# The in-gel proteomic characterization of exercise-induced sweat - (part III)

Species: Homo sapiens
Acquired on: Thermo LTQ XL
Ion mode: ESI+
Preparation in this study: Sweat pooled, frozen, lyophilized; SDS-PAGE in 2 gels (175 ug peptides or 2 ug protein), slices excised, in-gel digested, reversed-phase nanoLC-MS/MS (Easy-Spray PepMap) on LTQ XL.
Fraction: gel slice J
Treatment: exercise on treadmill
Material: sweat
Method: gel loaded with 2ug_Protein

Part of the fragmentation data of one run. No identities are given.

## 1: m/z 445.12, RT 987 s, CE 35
(175.08, 209)
(309.09, 145)
(316.61, 111)
(317.31, 443)
(330.88, 155)
(333.70, 99)
(341.23, 213)
(351.42, 151)
(360.31, 299)
(361.18, 132)
(382.50, 177)
(388.65, 171)
(396.67, 92)
(400.55, 157)
(401.36, 202)
(402.43, 118)
(409.49, 174)
(410.39, 115)
(413.97, 124)
(415.07, 195)
(424.06, 110)
(426.34, 678)
(427.27, 958)
(428.49, 408)
(429.22, 670)
(433.24, 112)
(435.81, 1000)
(444.73, 163)

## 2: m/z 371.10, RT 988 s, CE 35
(258.21, 49)
(282.04, 40)
(352.54, 90)
(353.39, 133)
(355.09, 1000)

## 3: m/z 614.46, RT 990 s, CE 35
(197.12, 101)
(224.14, 60)
(227.07, 42)
(242.15, 57)
(260.10, 54)
(320.32, 52)
(327.31, 60)
(337.36, 236)
(338.32, 56)
(355.31, 309)
(373.45, 255)
(440.36, 228)
(450.39, 258)
(451.35, 47)
(468.40, 1000)
(486.39, 507)
(596.53, 802)

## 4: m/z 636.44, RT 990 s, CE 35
(395.33, 126)
(508.53, 1000)

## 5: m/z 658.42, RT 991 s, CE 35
(303.23, 115)
(304.25, 80)
(349.34, 123)
(416.38, 508)
(417.36, 110)
(462.43, 1000)
(490.40, 76)
(530.54, 67)
(614.58, 113)
(638.58, 258)
(640.57, 77)

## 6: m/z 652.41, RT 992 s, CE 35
(297.16, 86)
(365.34, 51)
(367.36, 44)
(410.35, 227)
(411.33, 46)
(462.41, 57)
(478.40, 600)
(480.43, 170)
(506.41, 131)
(511.45, 153)
(523.51, 105)
(524.40, 301)
(608.55, 759)
(624.60, 151)
(634.47, 1000)

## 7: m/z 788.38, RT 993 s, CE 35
(652.56, 1000)
(674.50, 968)

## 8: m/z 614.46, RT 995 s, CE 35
(197.16, 93)
(224.24, 60)
(227.08, 52)
(242.31, 58)
(260.22, 53)
(320.33, 49)
(327.31, 60)
(337.25, 243)
(338.26, 57)
(355.31, 333)
(373.32, 243)
(440.42, 234)
(450.44, 263)
(451.48, 49)
(468.46, 1000)
(486.43, 503)
(596.52, 816)

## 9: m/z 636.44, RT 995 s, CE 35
(395.34, 134)
(508.42, 1000)

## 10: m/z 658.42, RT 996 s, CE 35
(303.25, 107)
(304.22, 83)
(349.46, 126)
(416.34, 506)
(417.34, 113)
(462.41, 1000)
(490.37, 75)
(530.52, 77)
(614.48, 133)
(638.58, 227)
(640.53, 70)

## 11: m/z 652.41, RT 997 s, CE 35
(297.16, 88)
(365.22, 58)
(367.26, 45)
(410.33, 247)
(411.30, 49)
(462.46, 58)
(478.42, 566)
(480.49, 178)
(506.35, 134)
(511.39, 156)
(523.57, 109)
(524.48, 276)
(608.49, 753)
(624.55, 163)
(634.52, 1000)

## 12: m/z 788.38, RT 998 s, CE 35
(652.51, 1000)
(674.54, 957)

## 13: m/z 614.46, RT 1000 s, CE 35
(197.17, 104)
(224.25, 56)
(227.17, 44)
(242.21, 62)
(260.26, 53)
(320.28, 46)
(327.38, 61)
(337.29, 223)
(338.38, 60)
(355.32, 330)
(373.27, 234)
(440.44, 229)
(450.45, 253)
(451.48, 51)
(468.44, 1000)
(486.45, 498)
(596.48, 782)

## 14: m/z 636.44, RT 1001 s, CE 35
(395.38, 114)
(508.45, 1000)

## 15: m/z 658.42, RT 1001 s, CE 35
(303.20, 127)
(304.18, 85)
(349.38, 138)
(416.36, 516)
(417.37, 108)
(462.41, 1000)
(490.31, 81)
(530.50, 88)
(614.51, 135)
(638.57, 332)
(640.52, 88)

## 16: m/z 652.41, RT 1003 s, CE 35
(297.22, 83)
(365.25, 55)
(367.29, 43)
(410.28, 252)
(411.29, 44)
(462.40, 49)
(478.41, 602)
(480.34, 195)
(506.39, 129)
(511.46, 156)
(523.42, 71)
(524.43, 296)
(608.52, 765)
(624.51, 149)
(634.49, 1000)

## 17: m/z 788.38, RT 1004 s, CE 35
(652.58, 1000)
(674.52, 987)

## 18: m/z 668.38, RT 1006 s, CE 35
(381.26, 63)
(383.35, 68)
(409.13, 297)
(426.22, 118)
(427.28, 123)
(437.27, 92)
(495.40, 81)
(496.36, 266)
(521.50, 45)
(522.38, 87)
(539.45, 65)
(540.40, 60)
(606.47, 49)
(622.89, 61)
(623.97, 431)
(624.61, 686)
(632.53, 52)
(649.63, 354)
(650.46, 1000)

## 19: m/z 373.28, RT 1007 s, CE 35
(129.08, 244)
(130.06, 285)
(147.17, 1000)
(199.14, 252)
(227.15, 223)
(242.11, 50)
(260.10, 255)
(338.33, 53)
(355.20, 87)
(357.01, 157)

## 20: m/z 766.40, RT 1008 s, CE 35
(619.42, 137)
(637.69, 322)
(649.67, 118)
(651.95, 313)
(652.65, 710)
(660.62, 153)
(661.67, 350)
(667.48, 840)
(668.55, 437)
(675.44, 171)
(706.39, 256)
(720.17, 135)
(721.48, 771)
(722.45, 148)
(723.45, 366)
(724.66, 105)
(727.45, 109)
(728.36, 118)
(729.52, 147)
(730.45, 271)
(731.47, 180)
(739.11, 104)
(744.05, 151)
(746.83, 145)
(747.71, 751)
(748.50, 1000)
(749.50, 254)
(756.97, 203)

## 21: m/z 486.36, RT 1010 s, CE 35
(147.11, 107)
(197.15, 89)
(199.12, 174)
(227.03, 549)
(242.23, 273)
(260.23, 1000)
(295.25, 109)
(337.37, 52)
(340.17, 110)
(355.34, 82)
(373.26, 89)
(467.32, 67)
(468.40, 253)
(469.45, 58)

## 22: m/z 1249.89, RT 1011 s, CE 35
(614.69, 43)
(618.47, 80)
(636.39, 1000)
(637.14, 133)
(977.14, 103)
(1044.61, 301)
(1117.24, 50)
(1135.31, 76)
(1200.30, 79)
(1213.10, 52)
(1213.70, 41)
(1222.94, 41)
(1223.72, 47)
(1227.70, 44)
(1230.63, 67)
(1231.81, 269)
(1232.55, 61)

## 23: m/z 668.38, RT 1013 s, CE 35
(381.27, 52)
(383.39, 58)
(408.76, 112)
(409.42, 180)
(426.31, 116)
(427.27, 91)
(437.22, 91)
(495.50, 75)
(496.43, 241)
(521.77, 47)
(522.43, 56)
(539.56, 52)
(540.51, 44)
(623.60, 233)
(624.48, 910)
(632.45, 58)
(633.52, 45)
(649.58, 252)
(650.53, 1000)

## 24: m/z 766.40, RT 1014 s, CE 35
(386.40, 87)
(637.46, 85)
(638.59, 138)
(651.85, 90)
(652.49, 356)
(656.83, 103)
(661.49, 190)
(667.47, 519)
(668.44, 328)
(674.26, 93)
(698.77, 74)
(705.36, 119)
(706.39, 290)
(720.59, 92)
(721.61, 609)
(722.53, 120)
(723.45, 301)
(728.74, 76)
(729.50, 149)
(730.45, 274)
(731.56, 120)
(735.12, 83)
(739.90, 104)
(744.14, 88)
(745.05, 147)
(747.39, 542)
(748.36, 1000)
(749.44, 128)

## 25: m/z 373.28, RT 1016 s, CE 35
(129.10, 229)
(130.14, 281)
(147.06, 1000)
(199.11, 207)
(227.06, 191)
(242.10, 42)
(260.25, 260)
(338.30, 44)
(355.19, 112)
(357.12, 185)

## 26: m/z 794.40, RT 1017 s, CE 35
(657.96, 96)
(658.58, 1000)
(679.64, 51)
(680.53, 143)
(736.71, 50)
(775.71, 48)
(776.48, 99)

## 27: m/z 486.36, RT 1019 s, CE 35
(147.12, 104)
(197.09, 94)
(199.19, 160)
(227.13, 524)
(242.17, 258)
(260.22, 1000)
(295.32, 95)
(340.19, 103)
(355.26, 81)
(373.27, 117)
(467.59, 77)
(468.48, 196)
(469.41, 60)
(476.90, 57)

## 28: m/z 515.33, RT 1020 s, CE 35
(157.28, 40)
(158.18, 79)
(175.10, 521)
(208.09, 61)
(214.11, 86)
(224.53, 42)
(225.22, 121)
(242.11, 490)
(257.16, 704)
(271.26, 98)
(274.18, 202)
(324.33, 62)
(325.34, 40)
(341.26, 198)
(367.34, 99)
(368.26, 113)
(382.27, 80)
(385.42, 117)
(402.43, 68)
(420.40, 43)
(463.36, 71)
(473.39, 50)
(480.37, 508)
(481.40, 654)
(497.57, 347)
(498.46, 1000)

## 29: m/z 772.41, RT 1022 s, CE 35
(636.54, 198)
(652.55, 176)
(658.53, 1000)
(674.55, 54)
(753.75, 60)
(754.53, 163)

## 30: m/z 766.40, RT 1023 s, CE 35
(638.40, 161)
(645.46, 179)
(651.76, 416)
(652.46, 654)
(660.50, 125)
(661.62, 187)
(666.73, 110)
(667.43, 603)
(668.47, 738)
(676.22, 130)
(679.44, 105)
(694.44, 186)
(703.70, 108)
(705.40, 115)
(706.46, 269)
(721.52, 831)
(722.61, 145)
(723.50, 255)
(724.46, 188)
(728.37, 196)
(729.57, 186)
(730.53, 311)
(731.34, 173)
(745.47, 179)
(746.56, 267)
(747.54, 716)
(748.41, 1000)
(749.40, 496)
